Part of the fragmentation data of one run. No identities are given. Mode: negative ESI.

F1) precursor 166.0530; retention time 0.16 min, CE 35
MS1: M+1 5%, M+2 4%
peak_mz = { 68.9943, 79.9558, 79.9759, 80.9636, 122.9662, 140.9765, 166.0529 };
abundance = { 46, 334, 7, 36, 15, 9, 999 };

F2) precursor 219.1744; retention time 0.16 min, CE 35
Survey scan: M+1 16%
peak_mz = { 219.0943, 219.1400, 219.1745, 219.2118, 219.2173, 219.2672 };
abundance = { 12, 8, 999, 8, 10, 11 };

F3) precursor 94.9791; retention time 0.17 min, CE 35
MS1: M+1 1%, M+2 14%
peak_mz = { 76.9685, 94.9791 };
abundance = { 999, 812 };

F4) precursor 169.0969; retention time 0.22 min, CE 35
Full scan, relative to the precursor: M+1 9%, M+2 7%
peak_mz = { 57.0129, 66.0189, 71.0124, 81.9515, 125.0957, 154.1476, 169.0969 };
abundance = { 26, 29, 72, 39, 48, 28, 999 };

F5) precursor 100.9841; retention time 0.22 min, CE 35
peak_mz = { 56.9944, 60.9917, 61.9868, 99.0413 };
abundance = { 999, 503, 45, 54 };

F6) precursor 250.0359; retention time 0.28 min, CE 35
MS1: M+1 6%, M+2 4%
peak_mz = { 79.9559, 166.0530 };
abundance = { 30, 999 };

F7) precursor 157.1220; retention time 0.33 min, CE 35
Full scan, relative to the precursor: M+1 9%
peak_mz = { 56.8897, 90.9699, 113.0593, 157.1221 };
abundance = { 32, 176, 158, 999 };

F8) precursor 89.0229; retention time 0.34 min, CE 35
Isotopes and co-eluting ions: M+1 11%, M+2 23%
peak_mz = { 59.0124, 60.0377, 74.9530, 89.0229 };
abundance = { 77, 36, 37, 999 };

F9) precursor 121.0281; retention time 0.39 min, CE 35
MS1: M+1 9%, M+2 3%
peak_mz = { 70.9166, 79.9560, 93.0333, 95.0643, 105.0702, 121.0280 };
abundance = { 103, 197, 280, 107, 112, 999 };

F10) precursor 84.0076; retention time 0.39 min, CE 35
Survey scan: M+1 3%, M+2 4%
peak_mz = { 50.5420, 59.5745, 61.0289, 61.9536, 69.7920, 69.9121 };
abundance = { 683, 999, 647, 733, 664, 809 };

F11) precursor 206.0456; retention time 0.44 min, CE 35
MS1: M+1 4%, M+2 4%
peak_mz = { 79.9556, 165.9968, 166.0530 };
abundance = { 69, 20, 999 };

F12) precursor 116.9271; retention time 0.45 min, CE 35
peak_mz = { 59.9154, 60.9917, 72.9682, 73.0279, 99.9241, 116.9270 };
abundance = { 51, 999, 293, 571, 142, 837 };

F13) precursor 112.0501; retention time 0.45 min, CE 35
peak_mz = { 58.5697, 59.0659, 68.9943, 76.4164, 112.0501 };
abundance = { 28, 34, 354, 37, 999 };

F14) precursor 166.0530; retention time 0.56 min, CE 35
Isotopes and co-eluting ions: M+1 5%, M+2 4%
peak_mz = { 68.9943, 79.9558, 80.9636, 122.9662, 166.0529 };
abundance = { 43, 377, 36, 14, 999 };

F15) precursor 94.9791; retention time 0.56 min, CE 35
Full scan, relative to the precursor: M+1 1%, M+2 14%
peak_mz = { 76.9685, 94.9791 };
abundance = { 999, 806 };

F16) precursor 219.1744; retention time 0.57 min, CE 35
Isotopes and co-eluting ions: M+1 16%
peak_mz = { 219.0793, 219.1162, 219.1310, 219.1746, 219.2087, 219.2589 };
abundance = { 8, 8, 11, 999, 11, 12 };

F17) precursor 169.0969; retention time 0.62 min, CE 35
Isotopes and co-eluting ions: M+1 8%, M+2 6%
peak_mz = { 68.0126, 71.0121, 125.0958, 140.0698, 169.0968 };
abundance = { 27, 82, 52, 30, 999 };

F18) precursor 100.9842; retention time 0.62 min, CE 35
peak_mz = { 56.9944, 60.9917, 61.9871, 99.0412 };
abundance = { 999, 543, 23, 72 };

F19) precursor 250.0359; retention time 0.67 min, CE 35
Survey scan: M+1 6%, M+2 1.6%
peak_mz = { 79.9559, 166.0531 };
abundance = { 27, 999 };

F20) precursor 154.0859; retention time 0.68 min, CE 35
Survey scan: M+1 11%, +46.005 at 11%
peak_mz = { 85.0030, 106.9073, 127.0245, 154.0859 };
abundance = { 125, 96, 235, 999 };

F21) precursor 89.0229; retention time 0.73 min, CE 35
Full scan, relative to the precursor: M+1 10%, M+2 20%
peak_mz = { 50.0058, 59.0123, 73.0101, 87.0075, 89.0230 };
abundance = { 32, 49, 61, 56, 999 };

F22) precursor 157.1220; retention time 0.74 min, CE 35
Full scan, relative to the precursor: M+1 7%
peak_mz = { 90.9698, 91.8940, 97.0643, 111.1027, 113.0593, 117.8624, 134.9724, 157.1221 };
abundance = { 210, 33, 33, 33, 162, 36, 47, 999 };

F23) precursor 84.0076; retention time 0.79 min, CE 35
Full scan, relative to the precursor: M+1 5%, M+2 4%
peak_mz = { 52.3621, 55.9643, 56.3772, 61.8929, 65.4928, 80.4292 };
abundance = { 958, 891, 819, 880, 880, 999 };

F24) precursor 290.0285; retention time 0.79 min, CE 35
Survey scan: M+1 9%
peak_mz = { 65.0657, 69.8828, 74.9924, 95.0335, 148.8165, 166.0530, 189.9769, 273.7715 };
abundance = { 86, 68, 67, 77, 86, 999, 74, 93 };

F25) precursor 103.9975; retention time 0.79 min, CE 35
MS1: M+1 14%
peak_mz = { 53.9981, 56.6463, 60.0076, 64.4825, 83.2959, 84.3751 };
abundance = { 56, 52, 999, 57, 64, 66 };

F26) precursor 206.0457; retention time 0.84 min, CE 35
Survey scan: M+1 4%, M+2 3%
peak_mz = { 79.9558, 166.0530 };
abundance = { 64, 999 };

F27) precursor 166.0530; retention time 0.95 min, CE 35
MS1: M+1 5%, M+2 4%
peak_mz = { 68.9943, 79.9558, 80.9637, 122.9664, 166.0530 };
abundance = { 47, 367, 37, 9, 999 };

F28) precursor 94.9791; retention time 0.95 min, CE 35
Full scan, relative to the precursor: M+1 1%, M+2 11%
peak_mz = { 76.9685, 94.9791 };
abundance = { 999, 819 };

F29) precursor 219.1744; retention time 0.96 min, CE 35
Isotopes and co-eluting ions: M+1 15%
peak_mz = { 219.0759, 219.1151, 219.1307, 219.1745, 219.2583 };
abundance = { 5, 8, 11, 999, 14 };

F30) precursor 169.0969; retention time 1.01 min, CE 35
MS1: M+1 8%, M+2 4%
peak_mz = { 71.0123, 81.9516, 125.0954, 169.0969 };
abundance = { 68, 37, 56, 999 };

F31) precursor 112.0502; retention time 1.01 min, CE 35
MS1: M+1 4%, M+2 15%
peak_mz = { 50.8504, 68.9943, 81.8264, 82.4688, 94.3429, 96.6582, 112.0502 };
abundance = { 38, 309, 39, 46, 47, 39, 999 };

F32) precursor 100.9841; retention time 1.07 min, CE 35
peak_mz = { 56.9944, 60.9917, 99.0411 };
abundance = { 999, 599, 46 };

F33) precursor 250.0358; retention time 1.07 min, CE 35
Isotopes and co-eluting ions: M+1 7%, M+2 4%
peak_mz = { 79.9562, 166.0529 };
abundance = { 28, 999 };

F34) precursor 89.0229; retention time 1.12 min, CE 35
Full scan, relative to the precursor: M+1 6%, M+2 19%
peak_mz = { 59.0126, 73.0102, 89.0229 };
abundance = { 35, 55, 999 };

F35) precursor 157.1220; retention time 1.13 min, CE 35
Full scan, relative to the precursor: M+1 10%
peak_mz = { 90.9700, 92.9428, 113.0594, 139.0762, 157.1221 };
abundance = { 245, 42, 217, 41, 999 };

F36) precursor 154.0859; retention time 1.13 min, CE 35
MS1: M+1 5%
peak_mz = { 78.5353, 89.4056, 93.4152, 110.0601, 115.5205, 127.0246, 134.6703, 154.0860 };
abundance = { 91, 110, 116, 129, 90, 332, 97, 999 };

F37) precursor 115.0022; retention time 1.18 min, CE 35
peak_mz = { 52.9373, 68.9944, 71.0124, 71.0488, 115.0023 };
abundance = { 30, 101, 999, 91, 100 };

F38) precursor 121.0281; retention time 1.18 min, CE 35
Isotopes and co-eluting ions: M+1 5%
peak_mz = { 79.9559, 91.8898, 93.0328, 94.9917, 117.8614, 121.0281 };
abundance = { 145, 90, 277, 155, 101, 999 };

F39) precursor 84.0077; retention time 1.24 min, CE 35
peak_mz = { 50.9638, 58.7432, 62.3885, 62.8285, 67.8529, 82.4383 };
abundance = { 763, 999, 895, 970, 881, 912 };

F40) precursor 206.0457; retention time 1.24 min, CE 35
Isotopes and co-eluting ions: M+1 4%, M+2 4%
peak_mz = { 79.9556, 166.0530 };
abundance = { 58, 999 };

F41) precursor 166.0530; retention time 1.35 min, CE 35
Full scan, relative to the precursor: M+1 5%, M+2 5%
peak_mz = { 68.9943, 79.9558, 80.9636, 166.0529 };
abundance = { 60, 342, 30, 999 };

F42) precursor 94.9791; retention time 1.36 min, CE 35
peak_mz = { 76.9685, 94.9791 };
abundance = { 999, 795 };

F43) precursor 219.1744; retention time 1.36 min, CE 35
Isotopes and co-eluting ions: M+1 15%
peak_mz = { 219.0967, 219.1745, 219.2641 };
abundance = { 8, 999, 13 };

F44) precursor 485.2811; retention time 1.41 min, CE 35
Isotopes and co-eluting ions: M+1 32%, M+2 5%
peak_mz = { 53.9185, 53.9214, 469.2498, 485.2810 };
abundance = { 11, 48, 6, 999 };

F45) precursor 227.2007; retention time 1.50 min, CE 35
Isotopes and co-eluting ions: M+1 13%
peak_mz = { 227.1123, 227.1530, 227.2007, 227.2376, 227.2772 };
abundance = { 13, 9, 999, 15, 6 };

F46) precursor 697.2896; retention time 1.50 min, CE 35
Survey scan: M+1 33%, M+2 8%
peak_mz = { 60.9917, 78.9576, 297.1254, 367.1666 };
abundance = { 999, 30, 44, 28 };

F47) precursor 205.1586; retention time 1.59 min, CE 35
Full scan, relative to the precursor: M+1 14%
peak_mz = { 205.0701, 205.0928, 205.1180, 205.1586, 205.1911, 205.1984, 205.2354 };
abundance = { 7, 6, 6, 999, 5, 9, 16 };

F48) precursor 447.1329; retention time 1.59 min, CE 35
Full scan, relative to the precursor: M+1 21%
peak_mz = { 78.9576, 148.9996, 158.9246, 179.0099, 225.0073, 417.1229, 447.1328 };
abundance = { 48, 36, 6, 11, 9, 9, 999 };

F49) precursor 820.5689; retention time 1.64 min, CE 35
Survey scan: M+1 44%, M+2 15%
peak_mz = { 78.9575, 122.9838, 124.9995, 152.9945, 163.0151, 179.0102, 181.0258, 253.2163, 254.2196, 255.2321, 256.2357, 279.2322, 281.2477, 282.2513, 283.2608 };
abundance = { 235, 24, 507, 110, 75, 82, 31, 59, 24, 991, 23, 23, 999, 33, 24 };

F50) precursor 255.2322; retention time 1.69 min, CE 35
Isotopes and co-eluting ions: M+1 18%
peak_mz = { 255.1160, 255.2321, 255.2800, 255.2862 };
abundance = { 10, 999, 5, 9 };

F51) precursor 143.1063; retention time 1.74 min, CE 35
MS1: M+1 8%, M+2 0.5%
peak_mz = { 143.0586, 143.0823, 143.1063, 143.1472, 143.1591 };
abundance = { 14, 9, 999, 13, 8 };

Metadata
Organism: Mus musculus
Instrument: Thermo Q Exactive Orbitrap
Treatment: 13C-glucose infusion of dam for 3 hours
Material: fetal brain
Health: normal pregnancy (euglycemic)
Time: embryonic day 12
Genotype: wild type dam
Study: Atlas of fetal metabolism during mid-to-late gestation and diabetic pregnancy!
